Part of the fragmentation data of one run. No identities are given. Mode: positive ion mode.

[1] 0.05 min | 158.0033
"78.9976","8";
"88.9688","3";
"90.9481","4";
"97.0080","35";
"106.9922","49";
"107.9507","2";
"113.9638","5";
"116.9721","3";
"116.9856","2";
"125.0026","100";
"125.9610","3";
"128.9507","15";
"131.9742","3";
"134.9960","2";
"135.9453","7";
"146.9612","10";
"153.9557","5";
"158.0026","3"

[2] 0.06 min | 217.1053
"83.9770","3";
"84.9611","8";
"95.0507","3";
"100.9914","5";
"119.0018","4";
"121.0298","2";
"123.0258","5";
"123.0821","3";
"132.9603","3";
"141.0023","4";
"155.9745","14";
"165.0070","8";
"167.0579","3";
"169.9926","2";
"183.0204","4";
"190.9559","2";
"203.1457","4";
"217.1044","100"

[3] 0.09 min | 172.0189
"84.9602","9";
"89.0714","12";
"90.9037","16";
"90.9481","34";
"108.9586","12";
"113.9639","13";
"121.0077","45";
"122.0194","11";
"131.9299","17";
"131.9743","8";
"139.0181","100";
"148.9773","8";
"149.0024","15";
"149.9404","59";
"149.9605","32";
"150.0142","23";
"167.0130","26";
"167.9714","24"

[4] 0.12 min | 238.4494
"81.0711","15";
"84.9611","43";
"89.0602","100";
"95.0870","23";
"125.9537","29";
"126.9721","56";
"133.0859","50";
"140.9529","16";
"144.9824","34";
"146.9764","16";
"155.9768","32";
"169.9928","21";
"172.9778","33";
"191.9748","47";
"214.9885","23";
"216.9708","13";
"219.8792","16";
"220.8843","21"

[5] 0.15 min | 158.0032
"78.9976","9";
"88.9689","2";
"90.9481","3";
"97.0080","35";
"106.9922","48";
"107.9508","2";
"113.9638","6";
"116.9722","3";
"122.0194","2";
"125.0026","100";
"125.9611","2";
"128.9507","10";
"131.9743","4";
"135.9453","5";
"146.9612","7";
"148.9770","2";
"153.9558","3";
"158.0026","2"

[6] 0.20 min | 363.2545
"81.0712","4";
"84.9612","8";
"89.0612","10";
"135.0816","3";
"146.9827","4";
"149.0233","100";
"150.0289","9";
"185.0451","34";
"203.0254","3";
"203.0526","73";
"210.0504","6";
"211.0480","3";
"265.0852","3";
"305.1623","8";
"341.2361","16";
"347.1670","16";
"359.0891","3";
"359.2499","4"

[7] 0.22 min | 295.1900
"84.9603","100";
"89.0602","17";
"98.9758","54";
"102.9707","21";
"116.9861","46";
"117.9459","22";
"134.9966","41";
"149.0139","16";
"164.9504","20";
"197.0151","21";
"245.8914","19";
"246.8883","27";
"247.8880","23";
"267.0585","21";
"269.0381","17";
"272.8669","23";
"290.8825","31";
"291.8834","16"

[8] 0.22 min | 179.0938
"79.0218","15";
"84.9602","86";
"98.9758","71";
"101.9502","25";
"102.9705","19";
"111.9686","23";
"116.9861","89";
"119.9606","14";
"120.9803","12";
"134.9561","28";
"134.9965","100";
"137.9711","20";
"150.9510","51";
"152.9666","19";
"157.0176","11";
"168.9615","18";
"174.9854","12";
"175.0278","74"

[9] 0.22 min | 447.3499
"87.0450","10";
"89.0611","38";
"91.0580","100";
"133.0871","29";
"149.0254","10";
"167.0574","42";
"177.0678","83";
"223.0658","10";
"225.0456","32";
"232.9317","48";
"246.9480","45";
"250.9426","35";
"264.9559","13";
"335.1283","36";
"359.0347","37";
"360.0327","19";
"361.0333","54";
"403.4459","11"

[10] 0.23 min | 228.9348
"83.0868","27";
"95.0862","23";
"109.0658","22";
"109.1025","71";
"148.0533","100"

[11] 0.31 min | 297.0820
"83.0867","10";
"86.9186","13";
"91.0585","13";
"97.1025","20";
"100.0988","10";
"114.9631","54";
"118.1230","10";
"180.0230","11";
"267.0011","16";
"276.8087","11";
"283.0297","100";
"284.0353","44"

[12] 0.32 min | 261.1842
"80.0585","13";
"86.0617","13";
"116.0539","17";
"120.0826","80";
"127.0880","13";
"133.1047","14";
"149.0233","100";
"205.1254","60"

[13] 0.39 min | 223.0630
"76.9353","10";
"81.0711","17";
"86.0612","13";
"95.0868","12";
"105.0713","17";
"111.0816","19";
"165.0565","13";
"169.0875","22";
"223.0669","100"

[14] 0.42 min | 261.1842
"86.0613","23";
"116.0542","19";
"120.0825","53";
"149.0234","100";
"193.2245","12";
"205.1249","23";
"215.1455","14";
"233.9789","11";
"239.0969","18"

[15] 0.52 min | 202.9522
"84.9602","100";
"86.0978","35";
"94.0418","23";
"97.0080","43";
"102.9705","20";
"112.1136","20";
"120.0238","15";
"128.9509","31";
"129.1387","27";
"130.0081","31";
"130.9680","17";
"132.1019","51";
"139.9822","15";
"146.9612","24";
"148.0184","52";
"148.9770","38";
"180.9867","39";
"202.9556","17"

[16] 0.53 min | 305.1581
"84.9611","8";
"86.0975","1";
"89.0609","1";
"91.0557","4";
"95.0869","1";
"109.1023","1";
"121.0286","14";
"182.9582","3";
"210.9509","11";
"212.2396","1";
"213.0574","4";
"226.8960","1";
"228.9618","5";
"237.9107","1";
"253.8806","5";
"254.9442","3";
"272.9546","1";
"305.1570","100"

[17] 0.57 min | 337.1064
"76.9391","3";
"83.0869","3";
"84.9611","6";
"95.0867","3";
"115.0901","3";
"128.0253","3";
"136.0775","4";
"190.9936","3";
"198.9701","6";
"232.7922","3";
"299.0630","12";
"314.9290","4";
"315.8892","7";
"337.1045","100"

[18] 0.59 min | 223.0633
"93.0712","12";
"119.0508","20";
"120.0809","99";
"132.9592","12";
"137.9659","13";
"141.9603","12";
"153.9588","14";
"155.9746","98";
"156.9838","35";
"165.0544","16";
"174.9933","21";
"176.9807","18";
"177.9564","67";
"178.1224","19";
"199.9966","21";
"200.9721","100";
"201.9759","12";
"223.0668","37"

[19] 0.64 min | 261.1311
"84.0457","2";
"84.9601","5";
"86.0614","4";
"86.0978","4";
"120.0809","12";
"132.1035","3";
"149.0251","1";
"197.1284","6";
"237.9085","8";
"238.9290","6";
"242.1522","1";
"243.1145","1";
"243.1380","5";
"244.0960","1";
"244.1423","1";
"255.9217","2";
"256.9440","5";
"261.1307","100"

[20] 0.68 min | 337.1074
"77.9879","3";
"81.0714","4";
"136.0776","4";
"158.0185","3";
"273.7209","3";
"315.8866","7";
"337.1062","100"

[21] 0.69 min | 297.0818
"84.9610","13";
"87.0455","21";
"89.0608","5";
"91.0580","25";
"159.9709","5";
"161.0614","14";
"200.9209","7";
"225.0459","6";
"228.9158","13";
"232.9306","7";
"256.9124","8";
"266.9991","27";
"274.9214","6";
"281.0557","25";
"282.0553","7";
"283.0351","100";
"284.0303","24";
"285.0300","8"

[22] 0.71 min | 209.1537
"84.9613","9";
"87.0455","9";
"105.0352","7";
"107.0872","7";
"109.0664","6";
"137.0615","7";
"149.0619","20";
"151.0411","6";
"154.0884","12";
"177.0575","10";
"185.9309","11";
"186.9685","14";
"190.9373","10";
"191.0733","6";
"192.1051","10";
"200.9219","29";
"203.9417","38";
"209.1571","100"

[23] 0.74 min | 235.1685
"87.0455","7";
"113.9638","24";
"117.9993","6";
"131.9760","11";
"163.0297","7";
"166.0883","7";
"169.9356","6";
"179.1064","12";
"183.9121","24";
"190.9563","6";
"194.9458","6";
"201.9254","23";
"203.9382","14";
"207.0536","17";
"213.9224","100";
"219.9364","9";
"231.9329","19";
"235.1688","52"

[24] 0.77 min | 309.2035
"81.0709","13";
"84.9610","16";
"95.0504","10";
"97.0659","17";
"109.1022","14";
"127.0666","12";
"147.0813","34";
"175.0753","100";
"207.1033","13";
"265.1832","62";
"286.9314","21";
"289.3398","14"

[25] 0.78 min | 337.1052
"95.0863","67";
"102.9180","58";
"111.9776","55";
"315.8903","100"

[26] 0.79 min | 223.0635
"91.0557","14";
"93.0713","26";
"119.0493","37";
"135.0442","16";
"137.9645","15";
"141.9587","14";
"155.9746","100";
"156.9838","35";
"163.0386","14";
"165.0547","34";
"174.9936","18";
"176.9832","14";
"177.9563","69";
"178.1226","32";
"199.9964","18";
"200.9722","90";
"201.9744","15";
"223.0667","62"

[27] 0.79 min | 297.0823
"84.9609","7";
"87.0454","25";
"91.0587","25";
"95.0866","7";
"113.9648","7";
"136.0632","8";
"161.0608","8";
"200.9200","8";
"225.0450","10";
"228.9167","20";
"256.9102","21";
"266.9984","35";
"268.0030","7";
"274.9213","9";
"281.0500","34";
"282.0532","7";
"283.0296","100";
"284.0307","35"

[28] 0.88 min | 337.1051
"81.0711","89";
"97.8605","71";
"189.0408","60";
"216.2262","58";
"222.8212","68";
"291.3446","71";
"299.0672","94";
"315.8900","100"

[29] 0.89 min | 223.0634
"91.0556","13";
"93.0713","20";
"119.0492","37";
"121.0648","14";
"132.9591","15";
"135.0439","15";
"155.9746","88";
"156.9837","30";
"159.9711","13";
"165.0544","32";
"174.9929","15";
"176.9810","16";
"177.9563","68";
"178.1250","29";
"179.1284","13";
"199.9966","25";
"200.9722","100";
"223.0670","61"

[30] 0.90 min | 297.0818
"84.9611","6";
"87.0445","23";
"89.0608","6";
"91.0580","26";
"95.0867","6";
"136.0617","38";
"161.0614","6";
"164.0951","14";
"225.0441","9";
"228.9170","16";
"256.9115","15";
"267.0029","30";
"268.0027","5";
"274.9225","13";
"281.0504","23";
"283.0298","100";
"284.0304","31";
"285.0319","13"

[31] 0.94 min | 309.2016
"84.9605","14";
"109.1022","13";
"147.0817","22";
"149.0250","13";
"175.0752","100";
"192.0771","11";
"207.1035","13";
"265.1836","60";
"286.9338","14";
"298.2184","12"

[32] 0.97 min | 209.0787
"84.9602","28";
"87.0454","19";
"105.0350","17";
"107.0868","15";
"121.0665","19";
"135.0820","15";
"149.0596","66";
"150.0655","14";
"151.0389","24";
"177.0571","27";
"185.9281","29";
"186.9679","52";
"190.9370","26";
"191.0731","15";
"192.1046","29";
"200.9216","71";
"203.9383","100";
"209.0822","44"

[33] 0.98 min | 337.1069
"84.9613","2";
"91.8961","3";
"120.0825","3";
"256.9127","2";
"299.0641","3";
"315.8906","2";
"326.0167","2";
"337.1107","100"

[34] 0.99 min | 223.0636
"93.0704","22";
"113.9652","18";
"119.0495","45";
"121.0664","20";
"132.9589","17";
"137.9659","20";
"149.0254","16";
"155.9746","95";
"156.9840","36";
"163.0394","19";
"165.0545","40";
"174.9958","16";
"176.9827","16";
"177.9563","76";
"178.1249","33";
"199.9967","20";
"200.9722","100";
"223.0668","77"

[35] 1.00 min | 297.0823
"81.0710","6";
"84.9609","8";
"87.0454","31";
"91.0582","24";
"95.0869","6";
"136.0617","59";
"161.0614","6";
"164.0954","23";
"200.9204","6";
"225.0454","14";
"228.9167","7";
"256.9116","18";
"266.9995","32";
"274.9196","7";
"281.0567","29";
"283.0295","100";
"284.0304","35";
"285.0311","15"

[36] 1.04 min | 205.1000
"84.9602","9";
"118.0664","6";
"139.9819","10";
"141.9782","15";
"144.0807","10";
"146.0599","67";
"147.0634","9";
"149.0233","21";
"155.9765","9";
"159.0935","7";
"163.9401","10";
"181.9533","7";
"183.9745","6";
"188.0704","100";
"189.0739","15";
"190.0526","7";
"201.9359","11";
"205.0999","7"

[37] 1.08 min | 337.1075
"136.0774","4";
"207.1035","3";
"243.7684","3";
"299.0657","3";
"315.8922","3";
"337.1106","100"

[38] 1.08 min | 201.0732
"94.0418","77";
"95.0870","13";
"112.1137","15";
"113.9652","11";
"114.0566","15";
"125.0978","12";
"128.9524","33";
"129.1402","12";
"130.9682","12";
"146.9612","20";
"148.9790","22";
"155.9746","36";
"156.9843","11";
"161.0981","13";
"177.9563","33";
"184.1357","11";
"196.9433","14";
"201.0730","100"

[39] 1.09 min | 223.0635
"93.0704","21";
"113.9640","15";
"119.0494","32";
"121.0665","16";
"137.9658","13";
"141.9585","15";
"155.9746","100";
"156.9839","30";
"159.9693","16";
"163.0410","12";
"165.0546","37";
"174.9935","15";
"176.9835","15";
"177.9564","60";
"178.1227","33";
"199.9966","22";
"200.9721","96";
"223.0668","77"

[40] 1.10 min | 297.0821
"83.0865","5";
"84.9607","9";
"87.0454","20";
"91.0588","19";
"136.0635","7";
"161.0611","6";
"200.9214","5";
"225.0453","6";
"228.9165","7";
"229.0035","5";
"239.0882","4";
"256.9118","19";
"266.9988","27";
"274.9220","13";
"281.0507","29";
"283.0297","100";
"284.0307","38";
"285.0333","7"

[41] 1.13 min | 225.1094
"81.0712","11";
"86.0614","12";
"86.0978","25";
"93.0713","14";
"95.0868","11";
"99.0456","10";
"113.9653","10";
"148.0517","27";
"165.0566","10";
"181.1359","11";
"184.9696","28";
"185.9304","13";
"192.9144","11";
"201.9763","10";
"203.9412","36";
"208.9465","24";
"220.9062","25";
"225.1096","100"

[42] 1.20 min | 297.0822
"84.9606","5";
"87.0453","22";
"91.0588","22";
"133.0666","5";
"161.0614","7";
"218.9324","7";
"225.0459","15";
"228.9156","7";
"232.9310","8";
"250.9409","6";
"256.9122","20";
"266.9986","29";
"268.0046","5";
"274.9219","6";
"281.0514","24";
"283.0298","100";
"284.0302","29";
"285.0325","14"

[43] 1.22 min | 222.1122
"91.0559","19";
"93.0715","17";
"119.0510","100";
"135.0441","25";
"137.9663","13";
"149.0257","14";
"155.9770","86";
"156.9851","29";
"159.9713","14";
"163.0414","31";
"165.0573","23";
"174.9959","17";
"176.9837","18";
"177.9592","65";
"178.1255","84";
"179.1288","12";
"199.9967","29";
"200.9758","88"

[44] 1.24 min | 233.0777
"84.9602","62";
"99.9885","36";
"113.9653","100";
"117.9991","46";
"131.9743","57";
"158.9296","13";
"163.0302","29";
"176.9411","25";
"179.1082","19";
"189.0457","22";
"193.9322","13";
"194.9446","24";
"207.0574","84";
"210.9518","47";
"211.9287","14";
"212.9546","25";
"224.9003","17";
"228.9649","28"

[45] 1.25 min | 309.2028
"84.9607","12";
"114.9621","9";
"141.9610","9";
"175.0752","100";
"190.8108","8";
"221.1527","9";
"246.8848","10";
"265.1837","37";
"281.9035","11";
"286.9347","15"

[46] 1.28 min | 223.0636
"91.0556","20";
"93.0714","26";
"113.9641","16";
"119.0494","50";
"121.0650","21";
"135.0442","16";
"137.9639","17";
"155.9747","98";
"156.9837","31";
"159.9693","19";
"165.0549","38";
"174.9931","17";
"176.9834","18";
"177.9564","65";
"178.1227","40";
"199.9967","24";
"200.9722","100";
"223.0668","90"

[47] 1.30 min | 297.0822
"83.0866","5";
"84.9610","5";
"87.0452","12";
"91.0587","22";
"161.0611","6";
"225.0453","6";
"228.9158","7";
"232.9309","7";
"246.8866","5";
"255.9142","7";
"256.9123","18";
"266.9984","31";
"274.8852","6";
"274.9228","18";
"281.0501","28";
"283.0298","100";
"284.0309","36";
"285.0322","17"

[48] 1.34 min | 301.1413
"77.0112","5";
"84.9611","8";
"86.0930","7";
"86.0979","29";
"89.0601","38";
"116.9675","5";
"133.0875","24";
"158.1198","22";
"161.1138","4";
"184.9617","4";
"199.1821","16";
"233.1084","5";
"257.0861","37";
"278.9011","28";
"279.1102","6";
"280.1078","28";
"283.1772","16";
"301.1411","100"

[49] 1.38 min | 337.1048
"75.9657","8";
"136.0760","100";
"140.0687","13";
"185.0810","43";
"299.0648","25";
"314.8810","16";
"315.8883","18";
"326.7418","12"

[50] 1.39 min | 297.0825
"84.9606","10";
"87.0456","15";
"89.0607","5";
"91.0587","19";
"95.0863","4";
"114.9623","5";
"200.9207","6";
"225.0455","14";
"228.9170","15";
"232.9293","6";
"256.9108","16";
"266.9985","29";
"274.9217","12";
"281.0555","20";
"283.0016","8";
"283.0297","100";
"284.0307","37";
"285.0318","5"

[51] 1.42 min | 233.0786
"84.9603","57";
"88.0225","19";
"99.9886","35";
"113.9639","89";
"117.9991","33";
"131.9758","38";
"163.0303","30";
"176.9408","25";
"193.1329","16";
"193.9328","20";
"194.9431","15";
"204.9356","12";
"207.0574","60";
"210.9517","49";
"224.9019","24";
"228.9649","35";
"229.9305","11";
"233.0778","100"

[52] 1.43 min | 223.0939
"93.0704","7";
"113.9653","5";
"119.0493","15";
"121.0664","6";
"135.0455","5";
"137.9643","7";
"155.9747","35";
"156.9837","12";
"159.9713","6";
"163.0386","7";
"165.0545","12";
"174.9935","6";
"176.9805","8";
"177.9563","23";
"178.1226","15";
"199.9970","10";
"200.9721","32";
"223.0972","100"

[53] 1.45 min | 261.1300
"84.9611","44";
"86.0615","35";
"90.9777","7";
"116.0716","13";
"120.0810","100";
"121.0857","8";
"149.0254","27";
"203.0721","6";
"205.1233","8";
"215.1212","20";
"219.1772","7";
"220.9095","7";
"237.9126","25";
"238.8948","8";
"238.9336","59";
"251.1199","6";
"256.8855","8";
"256.9408","41"

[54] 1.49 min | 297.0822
"84.9610","13";
"87.0454","13";
"89.0610","6";
"91.0587","18";
"120.0823","13";
"121.0850","6";
"225.0461","14";
"228.9165","14";
"232.9308","13";
"246.9267","6";
"256.9086","10";
"267.0002","25";
"274.9196","9";
"281.0502","26";
"283.0012","7";
"283.0298","100";
"284.0305","24";
"285.0319","6"

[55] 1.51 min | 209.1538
"84.9611","13";
"86.0615","7";
"87.0454","8";
"105.0340","10";
"107.0870","7";
"121.0662","7";
"149.0596","40";
"150.0638","10";
"151.0410","14";
"177.0549","13";
"185.9281","11";
"186.9650","20";
"190.9344","10";
"191.0732","7";
"192.1017","20";
"200.9186","34";
"203.9385","34";
"209.1534","100"

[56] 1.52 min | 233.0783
"84.9603","66";
"99.9885","37";
"113.9639","81";
"117.9991","36";
"131.9758","36";
"163.0300","27";
"176.9401","14";
"179.1083","19";
"189.0463","13";
"193.1350","25";
"193.9314","11";
"194.9440","12";
"204.9367","29";
"207.0539","72";
"210.9509","63";
"211.9431","34";
"228.9647","25";
"233.0822","100"

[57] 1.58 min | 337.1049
"81.0710","42";
"83.0866","73";
"113.8378","63";
"120.0821","66";
"145.0005","50";
"297.8775","52";
"299.0648","100";
"315.8899","93"

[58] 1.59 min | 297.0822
"81.0712","5";
"84.9608","8";
"87.0455","23";
"91.0588","17";
"109.1028","5";
"133.0656","7";
"204.9351","5";
"225.0458","7";
"228.9163","6";
"232.9308","8";
"246.9262","6";
"250.9412","8";
"256.9111","17";
"266.9982","29";
"274.9224","19";
"281.0558","23";
"283.0351","100";
"284.0312","34"

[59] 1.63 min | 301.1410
"84.9607","6";
"86.0979","13";
"89.0611","18";
"116.9674","5";
"133.0872","4";
"137.0610","3";
"143.1191","7";
"156.1037","5";
"157.1358","21";
"158.1175","100";
"181.0874","4";
"183.0157","7";
"185.1310","4";
"257.0906","23";
"278.8987","6";
"280.1070","22";
"283.1801","17";
"301.1409","69"

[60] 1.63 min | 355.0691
"90.9778","5";
"91.0578","100";
"95.0173","4";
"117.0741","3";
"119.9576","4";
"220.9360","7";
"235.7580","3";
"268.9807","7";
"285.0095","49";
"286.0139","8";
"287.0090","5";
"303.0231","6";
"304.9197","4";
"305.8573","5";
"308.9050","6";
"314.8833","6"

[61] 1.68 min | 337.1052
"135.1189","31";
"182.1378","29";
"261.2600","26";
"283.2040","27";
"296.1565","30";
"299.0653","100";
"315.8885","62"

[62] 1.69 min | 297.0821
"81.0711","6";
"83.0866","5";
"84.9607","8";
"87.0450","9";
"91.0586","19";
"95.0868","6";
"133.0662","8";
"136.0773","6";
"163.0774","5";
"225.0459","9";
"232.9305","12";
"250.9414","21";
"256.9109","8";
"267.0034","24";
"274.9218","17";
"281.0560","21";
"283.0301","100";
"284.0306","31"

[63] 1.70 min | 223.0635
"93.0714","28";
"113.9641","28";
"119.0493","35";
"121.0663","18";
"137.9656","17";
"141.9587","25";
"155.9746","100";
"156.9835","38";
"159.9714","29";
"163.0757","17";
"165.0548","34";
"174.9934","22";
"176.9832","33";
"177.9563","69";
"178.1253","40";
"199.9965","44";
"200.9722","95";
"223.0664","61"

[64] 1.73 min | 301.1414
"84.9612","19";
"86.0978","29";
"89.0611","31";
"116.9674","8";
"133.0875","22";
"137.0614","9";
"143.1180","46";
"156.1032","9";
"157.1348","16";
"171.1155","21";
"231.0876","7";
"257.0907","24";
"278.8998","17";
"279.9002","7";
"280.1022","36";
"283.1789","9";
"296.9112","9";
"301.1459","100"

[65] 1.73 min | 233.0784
"84.9611","61";
"99.9884","29";
"113.9652","55";
"117.9988","31";
"131.9757","29";
"163.0290","14";
"174.1293","10";
"175.0773","20";
"179.1087","11";
"193.1341","22";
"193.9321","9";
"194.9458","11";
"204.9345","9";
"206.9814","21";
"207.0544","49";
"210.9512","58";
"228.9641","20";
"233.0823","100"

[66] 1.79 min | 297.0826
"84.9610","9";
"87.0455","28";
"91.0588","26";
"109.1024","6";
"120.0820","7";
"133.0663","7";
"161.0611","10";
"225.0449","7";
"228.9155","7";
"232.9314","21";
"250.9419","8";
"256.9096","9";
"266.9987","32";
"274.8812","6";
"281.0562","22";
"283.0350","100";
"284.0300","33";
"285.0341","8"

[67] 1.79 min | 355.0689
"79.9926","4";
"90.9777","9";
"91.0578","100";
"134.0504","5";
"174.9078","6";
"268.9819","7";
"285.0095","56";
"286.0138","18";
"303.0244","10";
"308.9045","21";
"314.8799","6";
"355.0690","43"

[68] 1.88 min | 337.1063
"83.0864","2";
"119.0869","2";
"120.0817","2";
"121.0102","2";
"286.1206","3";
"296.1545","4";
"299.0654","5";
"314.8802","3";
"315.8875","4";
"337.1106","100"

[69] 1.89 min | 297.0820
"84.9612","17";
"87.0445","32";
"89.0611","7";
"91.0586","21";
"114.9628","5";
"133.0661","5";
"161.0606","11";
"225.0457","8";
"228.9153","5";
"232.9306","18";
"250.9407","15";
"256.9108","18";
"267.0026","19";
"274.9203","10";
"281.0556","22";
"282.0541","8";
"283.0300","100";
"284.0313","33"

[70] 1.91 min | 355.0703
"90.9776","17";
"91.0579","100";
"93.0379","6";
"109.1031","6";
"118.8559","5";
"130.0664","18";
"151.0411","7";
"176.0729","26";
"199.1514","6";
"220.9371","8";
"252.8985","6";
"285.0096","53";
"286.0136","10";
"291.7525","6";
"303.0236","11";
"307.7434","5";
"308.9043","11";
"355.0694","53"

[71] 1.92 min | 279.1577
"80.9489","2";
"84.9610","7";
"86.0974","3";
"87.0455","5";
"120.0809","40";
"121.0852","2";
"149.0233","100";
"150.0268","9";
"200.9185","11";
"218.9318","5";
"219.0600","8";
"228.9133","11";
"233.1091","3";
"251.1207","6";
"256.8850","2";
"256.9122","12";
"257.0868","8";
"274.9233","7"

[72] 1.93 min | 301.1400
"81.0710","5";
"84.9606","13";
"86.0976","18";
"89.0610","20";
"133.0872","7";
"183.0147","6";
"194.9435","6";
"237.9106","8";
"250.9054","5";
"257.0867","30";
"261.1874","7";
"267.1244","7";
"278.9005","10";
"280.1065","26";
"283.1790","8";
"285.0112","6";
"296.9090","7";
"301.1402","100"

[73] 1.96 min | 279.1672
"84.9611","4";
"86.0979","6";
"87.0455","4";
"120.0809","100";
"121.0844","11";
"132.1035","5";
"149.0232","71";
"150.0265","6";
"200.9188","8";
"218.9329","4";
"219.0607","5";
"228.9130","5";
"233.1085","3";
"233.1670","2";
"246.9272","3";
"256.9078","7";
"257.0904","6";
"274.9227","4"

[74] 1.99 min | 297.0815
"84.9610","16";
"87.0448","31";
"91.0587","24";
"95.0868","8";
"97.1024","9";
"104.0544","7";
"133.0659","7";
"161.0612","10";
"200.9219","9";
"225.0459","6";
"232.9316","17";
"250.9427","27";
"256.9115","9";
"266.9988","30";
"274.9211","7";
"281.0546","24";
"283.0350","100";
"284.0357","23"

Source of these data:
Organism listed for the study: Homo sapiens
Instrument: Q Exactive
Preparation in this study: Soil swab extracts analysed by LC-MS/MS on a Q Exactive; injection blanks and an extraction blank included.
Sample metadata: setting: pine forest; treatment: corpse decomposition; time: 2 days since placement; health: pre rupture; material: soil beneath corpse left hip
Dataset: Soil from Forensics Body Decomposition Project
